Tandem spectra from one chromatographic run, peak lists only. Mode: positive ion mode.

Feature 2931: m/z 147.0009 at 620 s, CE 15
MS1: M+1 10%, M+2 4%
117.109 100
73.983 61
62.269 41
97.240 26

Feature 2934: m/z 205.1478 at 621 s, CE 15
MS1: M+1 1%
189.039 100
133.089 86
178.074 86
95.081 81
155.847 60
194.916 56
113.112 54
69.933 45
164.964 44
74.092 42
109.059 38
120.983 38
136.030 38
199.253 37
142.127 36
135.898 36
157.192 33
127.109 31
150.081 31
166.067 31
117.128 28
68.939 28
121.023 27
164.064 27
191.197 26
78.034 24
165.061 19
200.174 19

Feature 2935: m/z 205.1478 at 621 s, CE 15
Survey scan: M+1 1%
118.055 100
150.044 74
143.109 51
127.121 42
155.115 39
132.063 37
148.068 32
160.063 30
93.067 27
76.102 25
167.074 24
169.179 24
145.950 18
149.053 17
164.058 15
69.911 14
126.084 13
120.039 11

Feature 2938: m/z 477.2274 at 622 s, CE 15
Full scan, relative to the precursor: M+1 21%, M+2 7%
418.157 100
477.231 47
400.151 36
420.157 30
321.245 29
365.206 28
231.058 22
280.133 22
236.114 22
461.208 19
149.086 19
419.168 17
362.273 17
254.125 16
421.390 15
123.110 14
473.057 14
162.009 14
121.092 13
381.202 13
403.811 13
421.147 11
363.896 11
140.979 11
399.282 11
191.050 10
317.779 10
388.676 10
420.133 10
171.224 10
280.734 10
450.989 10
93.064 10
95.079 10
180.988 10
365.096 9

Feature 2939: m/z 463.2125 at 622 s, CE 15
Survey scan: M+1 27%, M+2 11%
404.140 100
463.215 73
405.142 57
406.149 55
161.884 32
193.126 24
404.955 23
381.044 19
422.247 18
388.150 15
211.102 14
181.073 13
111.076 13
191.116 12
267.123 12
111.072 11
77.001 11
412.488 11
406.134 11
292.360 10
233.878 10
303.378 10
138.935 10
180.124 10
449.344 10
452.691 10
164.112 9
335.320 9
433.205 8
266.119 8
316.352 8
169.094 8
220.110 7
182.069 7
350.144 7
430.111 6

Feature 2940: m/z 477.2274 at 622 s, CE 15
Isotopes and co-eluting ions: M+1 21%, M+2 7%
418.158 100
280.133 22
477.227 15
421.155 9
419.149 8
321.979 8
372.150 8
301.055 7
254.118 7
420.172 7
220.080 6
237.111 6
419.161 6
208.121 5
400.144 5
233.966 5
282.111 5
384.853 5
401.162 5
196.091 4
418.988 4
252.138 4
251.072 4
274.166 4
273.088 4
162.994 4
153.104 4
167.059 4
173.122 3
222.094 3
177.080 3
332.180 3
358.776 3
82.060 3
323.176 3
433.048 3

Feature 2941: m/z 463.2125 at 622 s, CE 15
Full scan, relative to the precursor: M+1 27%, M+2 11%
404.144 100
405.144 29
463.207 17
278.073 15
153.082 15
111.073 14
266.123 14
268.141 12
463.216 10
178.071 9
238.126 8
270.933 7
169.079 7
128.062 6
224.973 6
121.986 6
404.223 6
192.090 5
251.134 5
378.029 5
341.136 5
105.063 4
187.065 4
181.089 4
248.130 4
407.142 4
174.173 4
319.146 4
122.088 3
255.081 3
403.161 3
447.040 3

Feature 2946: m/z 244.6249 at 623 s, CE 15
126.083 100
238.800 88
113.956 64
131.950 62
225.030 62
141.969 56
69.020 50
226.076 50
208.765 47
236.022 46
96.036 44
192.923 44
202.146 44
204.829 44
220.941 44
180.173 43
77.071 40
215.092 40
70.016 39
167.967 38
221.879 38
148.062 35
73.084 33
98.930 33
119.036 32
173.896 32
235.181 29
95.083 28
181.229 28
215.038 28
107.875 26
157.159 26
69.938 25
139.134 21
125.098 19
183.004 19

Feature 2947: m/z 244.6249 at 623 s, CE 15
126.083 100
192.967 98
234.093 66
209.859 65
103.048 47
88.016 38
224.069 29
150.082 28
226.076 22

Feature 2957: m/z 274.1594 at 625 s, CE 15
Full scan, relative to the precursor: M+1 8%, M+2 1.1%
215.087 100
196.146 79
121.056 59
149.047 56
252.105 55
71.063 50
180.137 47
234.098 45
206.089 41
216.087 41
78.982 38
91.046 37
171.015 35
229.129 34
142.835 33
219.102 31
242.081 31
180.090 29
83.956 29
121.074 29
189.023 26
125.077 23
187.825 23
167.967 22
183.858 21
236.114 21
155.085 20
235.130 19
160.977 18
151.064 17
262.761 17
78.977 16
55.015 16
241.754 16
233.117 15
164.089 15

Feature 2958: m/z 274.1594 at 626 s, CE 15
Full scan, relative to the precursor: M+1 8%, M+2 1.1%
137.025 100
252.103 76
55.015 73
224.106 67
204.209 57
121.055 53
245.124 53
216.085 53
112.070 50
78.979 37
125.072 31
189.040 30
105.072 29
251.121 28
93.061 27
166.073 25
186.787 22
111.967 22
244.200 20
224.115 20
207.976 19
215.090 19
256.052 16
149.103 16
164.101 16
180.092 15
127.956 13

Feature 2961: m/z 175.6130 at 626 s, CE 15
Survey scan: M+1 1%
120.949 100
60.944 45
108.072 41
148.161 35
128.937 33
167.108 26
113.904 25
111.133 19
138.049 19
147.001 18
108.880 17
60.059 16
70.028 16

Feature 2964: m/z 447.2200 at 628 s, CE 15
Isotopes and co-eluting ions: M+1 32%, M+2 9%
388.150 100
222.133 38
447.219 24
389.156 19
165.079 15
387.163 15
388.175 12
389.148 12
389.169 9
222.128 7
223.136 7
387.173 7
137.085 6
390.160 5
268.156 5
366.659 5
112.071 5
417.692 4
305.822 4
97.093 4
136.105 4
250.128 4
78.979 3
177.098 3
193.120 3
249.143 3
391.157 3

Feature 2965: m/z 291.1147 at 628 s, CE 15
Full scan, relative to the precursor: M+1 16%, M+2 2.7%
125.098 100
189.045 57
147.000 38
228.022 29
109.056 24
291.112 24
183.071 20
93.063 17
77.032 16
112.862 16
259.232 14
187.086 14
187.028 14
145.023 10
108.073 9
282.108 9
234.062 8
70.061 8
192.121 8
218.054 8
58.060 7
78.979 7
125.031 7
126.083 7
179.096 7
234.099 7
225.817 7
233.088 6
188.029 5

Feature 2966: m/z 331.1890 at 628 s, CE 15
125.099 100
183.055 37
306.152 35
217.101 30
84.075 29
291.119 28
304.163 28
242.092 26
278.177 24
324.157 22
272.117 21
283.989 19
156.120 18
95.040 17
61.925 16
246.144 13
107.076 13
113.078 12
83.079 12
126.102 12
306.117 12
167.118 11
296.072 11
307.177 10
324.165 9
132.052 8
134.086 8
180.090 7
224.083 7
291.110 6
233.153 6
131.076 5

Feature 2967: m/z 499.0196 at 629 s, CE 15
444.170 100
444.181 88
93.065 62
317.131 59
440.191 54
457.781 46
218.139 42
189.045 41
440.182 41
441.171 28
308.687 27
356.979 26
276.155 26
442.183 24
278.154 22
371.328 22
334.122 20
142.066 19
219.128 18
468.204 17
147.111 16
324.164 16
108.050 15
267.015 15
160.039 14
208.774 13
178.077 13
193.123 13
432.773 13
299.190 12
346.128 12
243.053 12
483.111 12
240.932 11
424.132 11
441.164 11

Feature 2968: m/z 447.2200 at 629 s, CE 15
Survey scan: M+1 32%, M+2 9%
388.151 100
222.133 42
387.165 24
389.152 23
447.221 20
165.079 19
388.169 15
390.146 7
268.135 6
97.095 5
137.087 5
390.156 5
249.140 4
249.146 4
265.325 4
223.140 4
117.130 3

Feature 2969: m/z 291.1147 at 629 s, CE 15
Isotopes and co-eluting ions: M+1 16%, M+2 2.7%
125.100 100
171.100 21
187.032 20
291.111 19
213.080 19
93.062 15
147.003 12
233.851 12
171.036 11
186.116 11
169.020 11
233.118 10
77.032 7
178.068 6
126.103 6
187.027 5
165.068 5
126.081 5
127.013 5
87.038 4
89.023 4
143.024 4

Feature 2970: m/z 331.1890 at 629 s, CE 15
125.098 100
126.105 71
189.111 33
291.115 27
203.113 19
294.147 18
84.039 17
138.046 16
246.065 16
298.093 14
121.055 13
148.100 13
203.091 12
302.161 12
204.085 12
150.044 11
200.069 11
308.124 11
224.084 10
227.091 9
211.133 8
273.069 8
251.124 8
192.121 7
249.064 7
134.086 7
171.101 7
207.105 7
304.708 6
272.125 6

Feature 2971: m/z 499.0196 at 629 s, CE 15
440.185 100
444.165 53
441.195 45
444.178 36
289.156 29
108.073 28
188.212 28
306.146 23
190.047 23
220.117 21
155.057 18
435.234 17
150.076 14
175.114 14
236.152 13
179.837 12
479.766 12
99.062 11
145.087 11
268.083 11
444.378 10
207.115 10
285.115 10
441.166 10
443.186 10
151.089 9
171.102 9
397.138 9
168.087 8
442.177 8
190.107 7

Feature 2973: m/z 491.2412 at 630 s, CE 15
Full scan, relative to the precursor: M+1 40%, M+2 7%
432.173 100
491.241 29
433.174 21
294.147 16
266.155 8
163.100 7
191.092 6
414.166 6
386.169 4
434.167 4
434.179 4
219.092 4
295.152 4
276.138 4
441.164 3
149.087 3
415.158 3
168.050 3
431.194 3

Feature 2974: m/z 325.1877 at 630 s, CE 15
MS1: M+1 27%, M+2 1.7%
266.120 100
325.187 41
210.132 17
206.105 16
168.090 14
267.117 13
298.982 12
238.127 10
125.088 8
248.311 8
298.145 7
269.135 7
181.059 7
234.236 6
95.039 6
161.104 6
80.053 6
172.911 6
112.066 5
274.278 5
192.091 5
154.041 5
298.197 5
266.166 5
192.084 5
119.082 5
220.119 5
192.126 4
181.064 4
314.119 4
117.063 4
134.087 4
265.106 4
273.122 4
239.124 3
265.985 3

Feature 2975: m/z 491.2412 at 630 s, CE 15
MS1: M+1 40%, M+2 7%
432.173 100
491.243 35
433.180 32
294.148 26
433.170 16
414.163 12
163.102 10
434.179 9
121.093 7
190.110 6
191.093 6
248.144 5
168.054 5
388.166 4
135.107 4
145.088 4
386.174 4
276.141 4
415.167 4
138.080 4
473.080 3
266.153 3
107.079 3
112.068 3

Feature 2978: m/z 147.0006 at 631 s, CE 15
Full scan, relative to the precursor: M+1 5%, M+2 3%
108.917 100
65.950 96
121.997 87
57.929 78
65.984 72
119.892 56
96.925 36
120.979 36

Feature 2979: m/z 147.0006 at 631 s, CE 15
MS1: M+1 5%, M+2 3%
93.703 100
132.678 100
131.065 71
144.605 48
88.098 45
121.301 45

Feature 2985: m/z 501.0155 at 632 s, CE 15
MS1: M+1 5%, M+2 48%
444.172 100
444.182 99
445.170 60
180.052 40
443.192 34
355.180 32
112.067 29
364.004 28
306.089 24
157.088 24
446.175 23
229.159 22
442.167 21
236.162 20
222.130 19
461.708 19
287.814 18
339.265 18
187.792 17
273.142 17
495.555 17
404.458 17
219.131 17
360.094 17
204.098 16
228.176 16
303.888 16
446.193 16
175.103 15
284.012 15
443.178 15
441.177 14
306.863 14
249.143 14
444.207 14
409.102 13

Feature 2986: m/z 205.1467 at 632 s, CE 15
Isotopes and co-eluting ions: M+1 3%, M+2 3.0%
121.056 100
146.078 99
124.045 90
139.071 67
189.043 66
144.985 53
133.056 52
91.047 51
93.063 51
143.109 45
107.080 36
107.044 35
110.032 29
124.066 15

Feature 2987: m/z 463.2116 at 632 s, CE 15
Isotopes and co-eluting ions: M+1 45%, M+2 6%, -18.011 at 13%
404.146 100
405.152 38
266.120 22
406.140 22
405.143 16
393.038 14
275.108 13
463.207 12
93.063 12
141.029 11
137.014 9
111.074 9
192.124 8
152.091 7
460.307 7
233.048 6
149.050 6
257.132 6
197.999 6
399.146 6
239.124 6
147.061 6
266.755 5
326.305 5
147.076 5
301.948 5
121.091 5
170.061 5
388.146 5
388.154 5
363.170 4
135.084 4
249.047 4
222.130 4
284.079 4
408.052 4

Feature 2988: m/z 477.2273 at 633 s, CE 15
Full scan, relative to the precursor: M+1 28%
418.157 100
477.224 41
419.161 30
280.133 16
420.158 13
194.109 13
222.053 11
148.105 8
281.133 7
237.049 6
81.065 6
166.136 6
177.080 6
151.064 6
374.139 6
421.161 5
152.104 5
179.092 5
264.105 5
122.098 5
421.147 5
400.144 5
151.098 5
255.117 5
152.096 4
421.034 4
282.116 4
224.111 4
275.329 4
431.243 4
225.111 4
226.129 3
275.039 3
384.065 3
194.101 3
354.085 3

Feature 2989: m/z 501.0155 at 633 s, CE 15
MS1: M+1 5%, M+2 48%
444.179 100
445.185 29
444.168 20
445.176 16
480.928 12
219.133 12
100.070 11
151.114 11
443.194 9
406.817 9
222.134 8
403.174 8
236.160 7
122.053 7
444.316 7
178.078 7
247.126 7
306.700 6
442.179 5
443.227 5
297.171 5
373.092 5
341.402 5
292.199 5
167.075 5
441.191 5
134.090 5
168.117 4
166.075 4
441.174 4
351.888 4
416.344 4
175.022 4
402.178 3
403.151 3
201.099 3

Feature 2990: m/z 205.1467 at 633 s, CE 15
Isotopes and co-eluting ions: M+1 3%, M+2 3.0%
143.107 100
194.072 79
164.972 65
190.023 64
118.068 60
162.093 59
105.097 51
133.087 44
180.089 39
124.069 38
143.172 31
124.076 29
175.048 27
79.049 22
127.882 22
166.069 20

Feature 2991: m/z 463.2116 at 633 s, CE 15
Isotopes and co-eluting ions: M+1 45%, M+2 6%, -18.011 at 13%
404.146 100
463.211 42
405.146 29
266.120 16
93.067 11
143.105 7
405.090 7
153.024 6
168.093 6
436.688 6
440.165 6
192.121 6
407.164 5
321.193 5
175.103 5
111.071 5
330.682 5
386.758 5
132.037 4
147.978 4
177.008 4
215.057 4
296.152 4
404.120 4
267.123 3
255.086 3
284.127 3

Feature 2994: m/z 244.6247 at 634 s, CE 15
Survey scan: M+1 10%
187.086 100
237.736 78
175.897 67
64.074 48
237.059 44
223.796 42
222.838 41
136.069 40
139.129 40
140.060 36
74.032 28
176.163 26
191.944 23
93.063 22
56.057 21
91.048 20
224.080 19
93.980 19
199.216 18
173.860 17
111.126 16
222.101 16
147.021 16
178.109 15
205.192 14
50.924 13
143.110 13
178.998 13
162.124 12
166.076 11

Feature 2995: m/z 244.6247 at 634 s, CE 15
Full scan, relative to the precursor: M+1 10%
69.032 100
162.082 76
205.966 60
176.854 58
153.082 53
192.852 53
135.072 51
78.001 44
238.285 31

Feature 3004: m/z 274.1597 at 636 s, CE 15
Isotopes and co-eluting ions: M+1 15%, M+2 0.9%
91.046 100
140.028 91
252.108 88
258.751 87
252.102 85
194.070 83
147.005 79
146.080 66
121.058 64
265.891 55
112.069 54
166.076 52
160.880 51
133.057 50
263.117 50
237.141 49
187.242 48
251.803 48
253.258 48
245.093 45
206.083 43
126.081 41
135.077 39
206.104 39
212.107 39
68.988 39
155.084 37
244.197 37
134.836 35
251.124 34
62.000 33
233.112 32
163.049 32
223.857 30
78.979 30
198.093 27

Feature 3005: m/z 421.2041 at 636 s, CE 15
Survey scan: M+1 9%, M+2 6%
362.134 100
363.140 35
362.145 30
421.201 22
93.065 18
393.938 16
206.104 15
344.129 12
259.925 10
303.032 10
117.873 8
246.061 7
364.198 7
80.053 7
121.056 7
276.810 7
362.781 7
321.040 7
287.945 6
201.107 6
324.773 6
362.201 6
208.114 6
371.177 5
408.077 5
60.033 5
124.067 5
344.000 5
352.823 5
197.944 5
210.099 5
394.189 5
394.332 5
414.108 5
235.982 4
324.153 4

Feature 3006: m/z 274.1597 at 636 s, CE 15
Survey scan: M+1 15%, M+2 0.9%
189.043 100
149.054 56
224.078 52
78.979 37
124.065 33
252.109 30
152.097 29
69.027 23
224.112 22
92.052 21
233.114 21
121.057 21
218.137 20
158.084 19
150.084 19
109.020 19
67.050 18
99.037 18
97.022 16
91.046 16
105.063 16
253.112 16
264.118 16
117.129 15
126.080 15
148.099 15
252.740 14
234.092 13
110.053 12
178.113 12
206.100 12
190.042 12

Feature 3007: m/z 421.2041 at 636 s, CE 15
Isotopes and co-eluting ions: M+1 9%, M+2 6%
362.137 100
178.109 38
421.205 29
262.914 28
170.101 26
363.135 23
224.112 23
224.079 22
224.106 19
304.103 19
134.975 17
225.113 16
404.362 15
124.104 15
192.068 14
333.729 14
364.146 13
95.041 13
144.055 13
93.065 13
339.189 12
225.123 12
405.651 12
364.202 11
96.080 11
182.125 10
110.051 10
242.121 10
140.059 10
364.156 10
395.083 9
121.056 9
122.053 9
153.098 9
196.119 9
95.079 8

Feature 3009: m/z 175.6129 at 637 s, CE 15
122.986 100
131.937 84
57.955 54
140.964 35
109.062 32
148.077 29
70.022 27
124.855 26
141.875 26
139.049 24
143.109 21
55.930 20
68.998 18
147.001 18
108.142 16
161.206 14

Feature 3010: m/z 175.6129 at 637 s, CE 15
122.086 100
79.047 86
140.175 86
77.108 77
86.064 72
163.914 61
124.093 33

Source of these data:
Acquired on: Waters SYNAPT G2-S
